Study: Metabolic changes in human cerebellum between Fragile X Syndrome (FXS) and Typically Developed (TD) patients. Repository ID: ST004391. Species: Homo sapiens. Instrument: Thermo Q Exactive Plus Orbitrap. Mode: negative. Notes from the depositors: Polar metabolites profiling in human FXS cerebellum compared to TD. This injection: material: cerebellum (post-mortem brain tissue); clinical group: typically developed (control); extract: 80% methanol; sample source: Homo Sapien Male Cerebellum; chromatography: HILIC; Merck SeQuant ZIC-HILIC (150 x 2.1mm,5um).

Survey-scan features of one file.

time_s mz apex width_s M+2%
414 586.180 3.7e4 9 -
414 598.135 3.7e4 10 51
414 272.884 3.4e4 23 -
414 214.965 3.3e4 12 -
414 299.982 3.2e4 13 -
414 119.049 3.1e4 12 -
414 594.211 3.1e4 10 -
414 142.998 3.1e4 14 -
414 139.006 2.8e4 57 -
414 335.959 2.7e4 13 -
414 364.970 2.5e4 12 -
414 265.074 2.5e4 7 -
414 181.063 2.5e4 10 -
414 255.992 3.7e4 13 -
415 417.061 5.5e4 9 48
415 192.911 5.1e4 39 -
415 206.163 4.3e4 199 -
415 404.105 4.3e4 13 -
415 285.073 4.3e4 12 -
415 273.077 4.2e4 14 -
415 196.903 3.3e4 23 -
417 222.044 8.5e4 10 -
417 177.040 6.3e4 17 -
418 242.041 5.7e4 19 -
418 316.024 5.1e4 12 -
418 258.015 3.8e4 19 -
418 116.933 2.7e4 6 -
418 82.960 2.7e4 7 -
419 216.099 1.7e5 17 -
419 283.069 1.3e5 10 -
419 319.969 3.2e4 7 -
419 308.013 3.0e4 6 -
419 190.035 2.8e4 44 -
419 125.034 2.7e4 10 -
420 228.099 7.1e4 13 -
421 211.083 2.9e4 13 -
422 236.870 7.5e4 140 -
422 156.920 3.4e4 32 -
422 116.932 2.9e4 15 -
424 130.086 1.8e5 7 -
424 213.149 3.0e4 29 -
424 320.008 2.7e4 13 -
425 131.035 1.5e5 6 -
425 148.051 1.3e5 6 -
425 338.019 1.3e5 13 -
425 157.051 1.1e5 6 -
425 130.040 1.0e5 6 -
425 91.029 9.9e4 9 -
425 121.051 8.5e4 12 -
425 118.040 8.2e4 4 -
425 122.035 7.6e4 10 -
425 186.078 7.2e4 12 -
425 147.067 6.6e4 6 -
425 133.051 6.2e4 12 -
425 205.028 5.9e4 9 -
425 175.062 5.7e4 12 -
425 198.078 5.7e4 6 -
425 189.077 5.6e4 7 -
425 162.066 5.2e4 13 -
425 172.062 4.9e4 4 -
425 177.077 4.8e4 4 -
425 146.071 4.6e4 10 -
425 124.050 4.4e4 12 -
425 107.024 4.3e4 13 -
425 187.061 3.9e4 12 -
425 110.035 3.5e4 10 -
425 225.089 3.5e4 3 -
425 228.089 3.3e4 4 -
425 213.089 3.2e4 6 -
425 237.088 3.0e4 16 -
425 95.024 3.0e4 10 -
425 183.102 2.8e4 35 -
425 251.115 2.8e4 10 -
425 134.071 2.7e4 7 -
425 194.876 2.6e4 9 -
427 100.984 1.6e5 177 -
427 256.059 5.0e4 12 -
427 206.046 4.0e4 32 -
427 159.102 3.1e4 13 -
427 214.898 2.6e4 9 -
428 136.032 1.6e5 4 -
428 134.922 6.4e4 71 -
428 132.029 5.2e4 13 -
428 272.063 3.8e4 10 -
428 369.099 2.7e4 10 -
428 216.869 2.5e4 9 -
431 356.120 2.2e5 7 2
431 145.051 2.2e5 6 -
431 222.098 2.1e5 10 -
431 120.065 1.3e5 9 -
431 114.018 4.9e4 28 -
431 144.974 3.9e4 89 -
431 190.073 3.7e4 6 -
431 160.097 2.9e4 10 -
431 225.089 2.7e4 4 -
431 147.029 2.5e4 10 -
433 205.082 2.1e5 25 -
433 220.007 2.1e5 10 -
433 83.024 1.5e5 28 -
433 115.039 1.4e5 22 -
